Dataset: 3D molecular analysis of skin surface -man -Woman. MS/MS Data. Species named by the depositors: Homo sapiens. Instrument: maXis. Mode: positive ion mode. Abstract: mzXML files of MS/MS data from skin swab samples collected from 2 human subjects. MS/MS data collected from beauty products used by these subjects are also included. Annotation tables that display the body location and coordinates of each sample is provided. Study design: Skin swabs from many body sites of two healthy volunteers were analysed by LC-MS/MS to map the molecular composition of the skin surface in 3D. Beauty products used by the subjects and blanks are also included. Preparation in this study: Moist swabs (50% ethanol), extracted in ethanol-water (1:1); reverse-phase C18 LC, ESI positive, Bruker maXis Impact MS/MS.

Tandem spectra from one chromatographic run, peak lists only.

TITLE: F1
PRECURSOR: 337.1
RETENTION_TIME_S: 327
m/z | intensity
----- | -----
135.1 | 211
224.1 | 232
245.0 | 160
276.9 | 181
299.6 | 46
313.0 | 105
335.1 | 173
335.2 | 80
337.1 | 999
337.2 | 42
337.2 | 114

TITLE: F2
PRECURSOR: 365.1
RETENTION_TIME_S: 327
m/z | intensity
----- | -----
103.0 | 58
119.2 | 75
159.0 | 36
161.0 | 71
186.8 | 49
218.1 | 103
227.0 | 73
243.1 | 71
248.1 | 56
256.2 | 98
266.6 | 30
275.6 | 79
278.9 | 66
279.5 | 98
283.2 | 75
289.0 | 92
293.1 | 109
299.2 | 77
319.2 | 90
321.1 | 96
324.0 | 79
338.4 | 73
339.2 | 86
362.2 | 51
363.2 | 98
363.3 | 66
365.1 | 999
365.2 | 53
365.3 | 101

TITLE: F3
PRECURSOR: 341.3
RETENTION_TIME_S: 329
m/z | intensity
----- | -----
100.8 | 203
105.0 | 221
121.7 | 59
123.1 | 145
162.9 | 190
163.1 | 430
179.5 | 68
195.4 | 208
222.6 | 77
240.2 | 823
240.7 | 59
241.2 | 230
245.0 | 167
245.1 | 235
292.9 | 181
295.2 | 190
301.9 | 167
318.2 | 298
320.0 | 127
321.4 | 140
326.0 | 104
339.1 | 158
339.1 | 420
339.2 | 176
339.2 | 330
339.3 | 230
341.1 | 167
341.3 | 999

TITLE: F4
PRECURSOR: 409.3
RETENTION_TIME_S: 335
m/z | intensity
----- | -----
162.9 | 135
193.7 | 67
248.9 | 91
290.9 | 147
298.2 | 178
322.6 | 119
323.2 | 194
324.8 | 131
329.2 | 182
339.2 | 103
340.2 | 139
343.1 | 127
351.3 | 143
352.3 | 99
365.3 | 202
368.2 | 55
390.8 | 238
392.9 | 170
409.3 | 999

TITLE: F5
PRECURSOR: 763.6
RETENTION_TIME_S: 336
m/z | intensity
----- | -----
232.2 | 139
268.3 | 343
290.2 | 174
327.3 | 184
335.3 | 209
336.3 | 189
346.7 | 119
353.1 | 149
365.1 | 85
369.1 | 99
371.3 | 99
379.5 | 134
391.5 | 99
393.3 | 457
394.3 | 214
395.3 | 99
439.2 | 144
459.2 | 85
473.1 | 209
481.1 | 119
484.1 | 89
557.1 | 194
583.4 | 164
655.3 | 154
677.3 | 159
679.3 | 174
683.3 | 134
691.2 | 169
708.2 | 209
724.3 | 164
727.3 | 159
730.0 | 174
745.4 | 154
760.3 | 199
763.3 | 149
763.6 | 999

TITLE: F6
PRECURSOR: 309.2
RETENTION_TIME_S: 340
m/z | intensity
----- | -----
95.1 | 385
104.8 | 182
109.1 | 178
123.1 | 202
165.2 | 428
183.2 | 999
184.2 | 218
195.2 | 91
256.4 | 103
258.9 | 87
273.2 | 159
289.6 | 91
291.8 | 63
292.2 | 44
292.4 | 59
296.4 | 55
309.1 | 155

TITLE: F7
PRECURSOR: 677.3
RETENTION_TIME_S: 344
m/z | intensity
----- | -----
108.4 | 56
119.5 | 72
309.8 | 102
331.2 | 107
337.1 | 54
353.1 | 465
353.4 | 40
353.7 | 91
354.1 | 105
355.1 | 129
356.2 | 35
356.2 | 51
358.1 | 48
365.1 | 97
365.3 | 83
367.1 | 148
369.1 | 210
370.1 | 81
371.1 | 56
371.9 | 91
457.1 | 51
476.2 | 83
479.1 | 72
569.3 | 72
570.3 | 78
587.3 | 64
640.3 | 81
661.3 | 99
663.2 | 129
663.3 | 70
669.3 | 30
675.3 | 81
675.5 | 86
675.6 | 86
677.1 | 78
677.3 | 999

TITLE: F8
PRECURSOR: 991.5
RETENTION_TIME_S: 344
m/z | intensity
----- | -----
125.9 | 47
131.1 | 63
147.7 | 52
189.5 | 47
336.2 | 48
352.7 | 49
353.1 | 450
354.1 | 131
355.1 | 51
355.2 | 63
436.1 | 61
441.1 | 48
486.8 | 47
550.9 | 42
587.7 | 49
601.5 | 51
639.3 | 53
661.3 | 42
662.3 | 48
677.3 | 92
678.3 | 61
680.3 | 47
680.3 | 43
680.8 | 59
681.2 | 53
681.3 | 47
683.3 | 999
684.3 | 408
684.5 | 43
685.3 | 171
686.3 | 134
835.4 | 100
922.0 | 45
971.4 | 48
991.5 | 57

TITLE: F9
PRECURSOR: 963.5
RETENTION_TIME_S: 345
m/z | intensity
----- | -----
109.1 | 183
139.1 | 179
180.4 | 169
238.8 | 222
246.5 | 164
277.0 | 154
284.5 | 174
290.9 | 512
291.8 | 174
309.0 | 198
347.1 | 227
347.2 | 135
348.1 | 145
348.1 | 179
349.1 | 140
353.1 | 999
353.2 | 217
365.1 | 179
366.1 | 212
473.1 | 203
491.1 | 169
655.3 | 695
655.4 | 154
655.5 | 130
656.2 | 154
656.3 | 121
657.3 | 130
660.3 | 159
661.3 | 208
673.3 | 111
673.3 | 188
675.3 | 227
675.3 | 179
683.3 | 188
903.6 | 169
921.8 | 227

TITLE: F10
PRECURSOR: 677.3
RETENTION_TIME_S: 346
m/z | intensity
----- | -----
257.1 | 205
324.9 | 140
332.1 | 72
332.2 | 152
353.1 | 437
353.2 | 34
354.1 | 266
359.7 | 23
365.1 | 140
369.1 | 103
369.2 | 133
372.0 | 72
417.2 | 84
423.1 | 198
470.3 | 72
495.1 | 103
569.3 | 106
569.5 | 61
571.3 | 122
649.4 | 95
659.3 | 99
661.1 | 76
662.3 | 140
667.6 | 118
669.2 | 61
677.0 | 106
677.1 | 80
677.2 | 110
677.3 | 999
677.6 | 53

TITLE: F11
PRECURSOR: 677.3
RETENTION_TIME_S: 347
m/z | intensity
----- | -----
87.4 | 62
128.5 | 177
239.5 | 42
257.1 | 127
262.7 | 120
270.2 | 46
276.2 | 197
307.4 | 120
312.2 | 220
337.1 | 120
353.1 | 351
354.1 | 150
365.1 | 108
369.1 | 170
370.1 | 116
371.1 | 270
387.1 | 123
391.4 | 58
406.3 | 77
407.0 | 73
426.5 | 100
477.8 | 116
570.3 | 66
659.5 | 120
661.3 | 135
662.3 | 104
677.3 | 999

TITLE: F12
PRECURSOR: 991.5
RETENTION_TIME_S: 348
m/z | intensity
----- | -----
103.7 | 82
138.1 | 125
143.8 | 67
173.0 | 59
189.5 | 76
229.2 | 59
229.3 | 69
331.2 | 76
353.1 | 388
354.1 | 102
354.2 | 72
355.1 | 74
388.6 | 110
590.2 | 82
650.5 | 86
665.4 | 65
678.3 | 84
679.0 | 96
681.3 | 96
682.1 | 63
682.3 | 76
683.3 | 999
684.0 | 61
684.3 | 519
685.3 | 212
686.3 | 76
687.3 | 72
688.3 | 72
693.2 | 98
694.2 | 82
864.8 | 65
952.3 | 63
957.4 | 80
988.2 | 67
988.4 | 65
991.5 | 114

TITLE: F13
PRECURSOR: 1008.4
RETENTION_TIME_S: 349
m/z | intensity
----- | -----
331.7 | 410
353.1 | 999
354.1 | 642
355.1 | 464
356.1 | 241
373.9 | 321
377.1 | 250
397.2 | 268
409.1 | 321
415.5 | 285
477.1 | 268
491.1 | 366
569.3 | 339
677.2 | 259
677.3 | 776
678.2 | 312
678.3 | 232
679.3 | 580
680.3 | 330
681.3 | 303
683.3 | 535
684.3 | 714
685.3 | 241
699.2 | 277
702.2 | 321
745.3 | 294
747.9 | 268
832.2 | 250
943.2 | 277
956.5 | 473
972.0 | 410
973.2 | 455
1002.0 | 250
1005.4 | 285
1005.9 | 250
1008.4 | 526

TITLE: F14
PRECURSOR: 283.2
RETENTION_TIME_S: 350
m/z | intensity
----- | -----
83.3 | 32
84.8 | 125
97.9 | 150
108.6 | 134
121.1 | 96
149.4 | 128
161.8 | 75
162.6 | 112
165.4 | 51
186.9 | 112
197.0 | 134
197.4 | 67
200.8 | 120
203.2 | 115
207.1 | 85
216.3 | 96
221.4 | 80
264.1 | 168
265.3 | 123
282.8 | 139
282.9 | 75
283.0 | 107
283.1 | 107
283.2 | 999
283.2 | 123
283.3 | 64
283.4 | 64

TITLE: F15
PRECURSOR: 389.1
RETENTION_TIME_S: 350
m/z | intensity
----- | -----
131.9 | 248
136.6 | 282
146.9 | 289
148.0 | 269
151.8 | 214
219.1 | 338
239.1 | 579
240.1 | 358
241.2 | 227
242.7 | 110
257.1 | 282
258.1 | 186
258.2 | 110
274.4 | 165
275.1 | 503
275.4 | 69
275.7 | 103
275.7 | 165
284.3 | 214
293.2 | 186
346.7 | 131
347.1 | 999
348.1 | 248
349.1 | 262
351.2 | 76
353.1 | 117
365.1 | 489
366.1 | 517
369.1 | 296
369.3 | 193
383.1 | 276
385.2 | 220
386.1 | 200
387.2 | 234
387.3 | 172
389.2 | 248

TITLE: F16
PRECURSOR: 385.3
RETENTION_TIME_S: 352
m/z | intensity
----- | -----
129.6 | 274
151.1 | 226
160.8 | 260
243.8 | 205
257.1 | 329
258.1 | 240
275.2 | 356
277.6 | 144
282.3 | 280
282.8 | 116
337.3 | 178
347.1 | 431
347.3 | 280
347.6 | 260
349.2 | 233
358.3 | 301
365.1 | 999
365.8 | 103
383.1 | 192
383.2 | 137
383.3 | 287
385.3 | 322
385.3 | 301

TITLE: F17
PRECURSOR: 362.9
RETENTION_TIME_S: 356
m/z | intensity
----- | -----
125.3 | 474
132.7 | 333
187.1 | 474
198.6 | 77
223.6 | 563
224.0 | 384
226.9 | 999
233.0 | 346
250.1 | 538
294.9 | 435
297.1 | 525
299.3 | 679
316.1 | 589
360.3 | 333
361.2 | 500
363.2 | 781
363.2 | 577
363.3 | 577

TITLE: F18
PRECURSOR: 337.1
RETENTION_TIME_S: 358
m/z | intensity
----- | -----
99.0 | 80
159.0 | 122
163.1 | 77
235.2 | 89
253.1 | 146
293.2 | 98
296.1 | 149
297.8 | 27
298.9 | 134
299.1 | 146
304.7 | 110
333.7 | 56
335.2 | 155
335.2 | 104
335.3 | 59
337.1 | 999
337.2 | 30

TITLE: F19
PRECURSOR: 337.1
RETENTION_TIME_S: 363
m/z | intensity
----- | -----
87.6 | 82
126.2 | 117
137.1 | 93
176.8 | 110
217.4 | 32
225.7 | 39
231.5 | 112
235.9 | 99
252.9 | 73
266.2 | 78
268.1 | 52
271.0 | 69
291.0 | 43
298.1 | 110
300.9 | 125
310.4 | 80
316.0 | 86
316.2 | 99
324.3 | 69
333.1 | 67
334.2 | 47
334.9 | 24
335.1 | 104
335.2 | 65
335.4 | 24
337.1 | 999
337.2 | 97
337.3 | 52

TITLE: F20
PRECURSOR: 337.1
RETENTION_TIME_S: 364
m/z | intensity
----- | -----
109.1 | 110
111.8 | 92
123.1 | 122
124.4 | 24
140.1 | 86
205.0 | 98
213.0 | 68
223.4 | 137
232.9 | 59
249.0 | 161
266.4 | 149
270.1 | 164
274.0 | 92
285.6 | 119
290.2 | 146
296.1 | 74
297.1 | 143
299.7 | 59
304.9 | 89
308.5 | 116
311.2 | 140
314.2 | 77
324.5 | 155
331.0 | 107
335.2 | 146
335.3 | 98
337.1 | 999
337.2 | 137
337.2 | 89
337.3 | 131

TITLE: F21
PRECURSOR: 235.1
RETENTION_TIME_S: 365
m/z | intensity
----- | -----
78.8 | 546
92.4 | 484
98.2 | 422
126.0 | 525
135.0 | 309
145.2 | 546
174.0 | 433
191.1 | 288
192.0 | 319
192.1 | 463
193.6 | 679
205.1 | 587
206.0 | 556
212.0 | 288
213.1 | 463
233.0 | 505
233.2 | 247
235.0 | 371
235.1 | 185
235.1 | 999
235.2 | 103
235.4 | 134

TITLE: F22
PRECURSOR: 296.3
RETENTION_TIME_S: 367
m/z | intensity
----- | -----
107.0 | 194
124.6 | 210
150.8 | 61
159.0 | 170
176.1 | 121
186.1 | 158
206.0 | 49
217.0 | 178
235.1 | 117
257.2 | 190
296.3 | 999
296.5 | 81

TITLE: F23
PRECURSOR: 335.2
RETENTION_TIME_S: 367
m/z | intensity
----- | -----
113.0 | 960
135.1 | 615
211.1 | 211
219.2 | 845
222.5 | 384
245.9 | 922
271.0 | 211
279.1 | 999
291.0 | 250
317.1 | 807
318.1 | 864
319.2 | 692
333.0 | 768
333.1 | 884
333.2 | 500
335.2 | 519

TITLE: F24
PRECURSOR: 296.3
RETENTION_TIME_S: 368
m/z | intensity
----- | -----
89.8 | 172
146.7 | 119
160.1 | 165
182.4 | 126
209.0 | 188
217.1 | 191
217.6 | 73
218.0 | 100
219.6 | 34
221.2 | 69
254.0 | 138
257.2 | 126
269.6 | 77
275.7 | 184
294.2 | 168
296.0 | 180
296.3 | 999

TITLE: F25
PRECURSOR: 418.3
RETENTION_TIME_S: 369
m/z | intensity
----- | -----
75.9 | 311
90.9 | 688
108.4 | 480
126.1 | 623
133.5 | 337
139.5 | 234
206.2 | 363
208.8 | 246
211.6 | 376
241.9 | 506
248.2 | 337
275.2 | 506
288.3 | 441
288.8 | 260
290.3 | 260
290.5 | 506
293.1 | 558
294.2 | 298
296.3 | 999
297.3 | 739
309.1 | 610
317.7 | 221
318.3 | 584
342.9 | 545
347.1 | 493
349.2 | 402
352.2 | 467
363.3 | 869
368.2 | 285
378.3 | 272
394.1 | 675
418.3 | 649
418.5 | 467

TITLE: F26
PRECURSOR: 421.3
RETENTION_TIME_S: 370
m/z | intensity
----- | -----
101.2 | 57
107.4 | 59
123.1 | 83
126.1 | 78
129.3 | 60
134.5 | 73
139.0 | 60
140.1 | 59
157.5 | 48
159.8 | 51
167.5 | 44
173.5 | 99
226.0 | 41
227.0 | 78
248.8 | 28
253.6 | 83
281.4 | 51
295.0 | 66
296.3 | 48
296.8 | 32
297.3 | 80
311.6 | 48
314.7 | 106
318.3 | 89
337.7 | 44
353.1 | 64
363.3 | 106
364.3 | 108
367.2 | 89
381.2 | 48
387.6 | 39
393.5 | 69
407.4 | 48
421.2 | 64
421.2 | 59
421.3 | 999

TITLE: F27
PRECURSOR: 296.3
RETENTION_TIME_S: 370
m/z | intensity
----- | -----
110.7 | 190
125.6 | 320
159.0 | 197
160.0 | 258
198.8 | 326
208.7 | 251
211.2 | 170
214.0 | 320
228.9 | 299
257.2 | 217
258.1 | 224
258.8 | 224
272.4 | 41
296.3 | 999

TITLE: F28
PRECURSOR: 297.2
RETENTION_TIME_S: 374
m/z | intensity
----- | -----
88.8 | 299
128.9 | 244
212.0 | 315
216.7 | 299
217.1 | 401
227.0 | 338
233.2 | 299
239.2 | 252
241.1 | 228
242.2 | 134
257.2 | 354
275.1 | 393
275.3 | 268
279.2 | 291
297.1 | 307
297.2 | 346
297.2 | 519
297.2 | 999
297.3 | 228

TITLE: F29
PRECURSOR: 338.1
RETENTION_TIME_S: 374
m/z | intensity
----- | -----
108.1 | 122
150.4 | 338
181.2 | 473
231.8 | 540
247.1 | 446
278.0 | 607
295.1 | 567
299.0 | 500
302.2 | 243
309.6 | 999
333.7 | 176
338.1 | 635
338.3 | 594

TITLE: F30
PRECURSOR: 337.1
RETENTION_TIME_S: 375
m/z | intensity
----- | -----
102.2 | 144
122.2 | 119
132.1 | 147
135.1 | 71
165.2 | 147
189.5 | 130
201.9 | 110
248.8 | 88
250.7 | 79
253.1 | 105
255.9 | 161
294.2 | 65
296.2 | 136
298.0 | 116
318.9 | 141
321.3 | 85
322.2 | 127
329.2 | 91
331.4 | 141
334.3 | 28
335.2 | 76
335.2 | 99
335.3 | 88
336.7 | 48
337.1 | 999
337.2 | 127

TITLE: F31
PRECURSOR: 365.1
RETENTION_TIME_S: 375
m/z | intensity
----- | -----
92.5 | 137
101.0 | 157
104.1 | 219
105.9 | 176
143.0 | 161
159.0 | 125
209.7 | 94
214.9 | 141
269.5 | 153
282.1 | 157
292.2 | 255
321.3 | 106
323.0 | 110
356.7 | 118
364.8 | 137
365.1 | 999
365.2 | 149
365.3 | 51
365.3 | 153

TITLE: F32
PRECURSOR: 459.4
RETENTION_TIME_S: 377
m/z | intensity
----- | -----
99.7 | 188
135.1 | 217
164.9 | 188
232.9 | 205
238.0 | 223
271.1 | 200
324.9 | 97
394.8 | 240
409.0 | 188
421.3 | 68
424.9 | 183
436.2 | 223
459.2 | 228
459.4 | 999

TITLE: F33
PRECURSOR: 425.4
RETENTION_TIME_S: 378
m/z | intensity
----- | -----
109.1 | 51
117.1 | 65
122.0 | 56
125.1 | 76
129.1 | 56
145.1 | 51
149.1 | 59
151.7 | 48
152.2 | 58
182.1 | 58
191.2 | 46
193.9 | 62
211.1 | 51
234.1 | 59
256.2 | 65
261.2 | 70
268.3 | 49
276.3 | 62
286.0 | 56
288.9 | 62
289.9 | 49
295.1 | 51
305.5 | 59
308.1 | 86
312.2 | 49
322.0 | 58
322.3 | 999
323.2 | 49
323.3 | 184
324.3 | 59
376.1 | 62
423.3 | 56
423.3 | 48
425.3 | 59
425.4 | 441
425.4 | 90

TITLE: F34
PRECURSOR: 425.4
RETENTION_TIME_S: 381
m/z | intensity
----- | -----
98.9 | 129
108.3 | 124
109.7 | 108
127.2 | 103
130.5 | 100
138.9 | 185
139.1 | 144
149.7 | 88
156.3 | 98
168.2 | 116
185.5 | 147
205.1 | 95
234.2 | 139
252.6 | 139
256.0 | 111
262.2 | 106
263.1 | 111
275.4 | 173
288.9 | 106
290.9 | 113
296.0 | 124
304.0 | 95
320.3 | 98
322.3 | 999
322.5 | 95
323.3 | 170
325.4 | 90
326.9 | 88
362.0 | 111
365.1 | 118
384.2 | 118
409.3 | 113
423.4 | 106
425.4 | 548
425.6 | 90
425.7 | 90

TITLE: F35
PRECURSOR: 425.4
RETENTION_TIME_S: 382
m/z | intensity
----- | -----
84.4 | 69
149.1 | 52
163.9 | 52
209.3 | 82
209.4 | 59
215.3 | 69
226.1 | 61
227.0 | 64
233.5 | 49
233.5 | 89
247.2 | 43
249.0 | 46
286.9 | 56
287.2 | 74
288.9 | 107
289.9 | 49
291.1 | 52
291.1 | 46
292.1 | 74
310.1 | 84
311.2 | 72
317.2 | 72
318.1 | 44
322.2 | 56
322.3 | 999
323.3 | 213
333.8 | 71
336.3 | 44
337.2 | 61
343.2 | 66
344.6 | 44
354.0 | 62
419.2 | 61
423.3 | 66
425.3 | 67
425.4 | 361

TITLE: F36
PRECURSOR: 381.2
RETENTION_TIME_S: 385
m/z | intensity
----- | -----
84.1 | 26
118.3 | 71
127.2 | 43
132.4 | 53
148.4 | 64
163.0 | 59
180.6 | 48
192.9 | 54
222.2 | 43
247.0 | 64
249.2 | 53
274.9 | 48
295.6 | 51
301.1 | 33
334.1 | 46
336.1 | 28
338.2 | 44
338.2 | 53
345.9 | 57
374.4 | 72
376.6 | 31
377.8 | 84
379.2 | 67
380.8 | 72
381.0 | 16
381.2 | 999

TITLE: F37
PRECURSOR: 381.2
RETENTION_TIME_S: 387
m/z | intensity
----- | -----
78.4 | 15
90.3 | 18
95.1 | 23
109.1 | 20
119.1 | 17
170.4 | 17
177.0 | 14
177.1 | 17
194.1 | 17
196.5 | 17
201.8 | 13
205.8 | 14
207.6 | 26
210.6 | 17
211.2 | 13
212.2 | 17
212.2 | 22
224.1 | 20
237.1 | 17
252.6 | 16
272.0 | 17
273.9 | 15
288.4 | 16
298.1 | 17
322.3 | 13
356.8 | 20
359.3 | 19
360.2 | 16
365.3 | 15
368.7 | 20
378.7 | 16
379.2 | 16
381.0 | 15
381.0 | 16
381.1 | 20
381.2 | 999

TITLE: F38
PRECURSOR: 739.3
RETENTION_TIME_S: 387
m/z | intensity
----- | -----
111.1 | 65
153.0 | 81
273.2 | 52
275.8 | 96
276.4 | 29
321.0 | 88
322.4 | 56
324.7 | 59
358.4 | 105
381.2 | 694
381.2 | 73
382.2 | 245
382.9 | 33
383.2 | 69
383.9 | 52
384.3 | 29
427.9 | 69
450.0 | 79
483.4 | 59
487.2 | 29
565.4 | 31
573.2 | 33
674.9 | 61
719.4 | 36
733.3 | 73
735.5 | 77
736.4 | 86
737.7 | 36
739.3 | 999
739.5 | 52
739.7 | 50

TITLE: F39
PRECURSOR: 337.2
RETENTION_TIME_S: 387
m/z | intensity
----- | -----
87.7 | 207
88.2 | 317
95.1 | 244
99.1 | 201
111.1 | 262
123.1 | 360
127.1 | 195
133.1 | 299
193.2 | 238
193.9 | 244
211.2 | 999
212.2 | 329
229.1 | 231
236.7 | 195
245.2 | 213
251.2 | 97
276.3 | 244
314.9 | 292
319.3 | 268
335.2 | 311
337.1 | 914
337.2 | 49

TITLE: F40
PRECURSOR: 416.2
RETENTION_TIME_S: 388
m/z | intensity
----- | -----
97.0 | 252
99.0 | 277
146.9 | 143
161.6 | 183
165.2 | 64
174.6 | 168
183.3 | 223
185.0 | 193
211.2 | 45
244.1 | 252
266.7 | 109
267.2 | 999
268.2 | 178
279.3 | 148
285.2 | 450
286.2 | 341
293.2 | 148
303.2 | 208
303.2 | 247
344.9 | 139
359.2 | 153
375.1 | 969
375.2 | 59
375.3 | 84
375.7 | 64
376.1 | 178
376.3 | 178
379.1 | 124
393.2 | 534
393.2 | 134
394.2 | 173
394.2 | 148
395.2 | 218
400.2 | 302
402.7 | 193
411.2 | 450
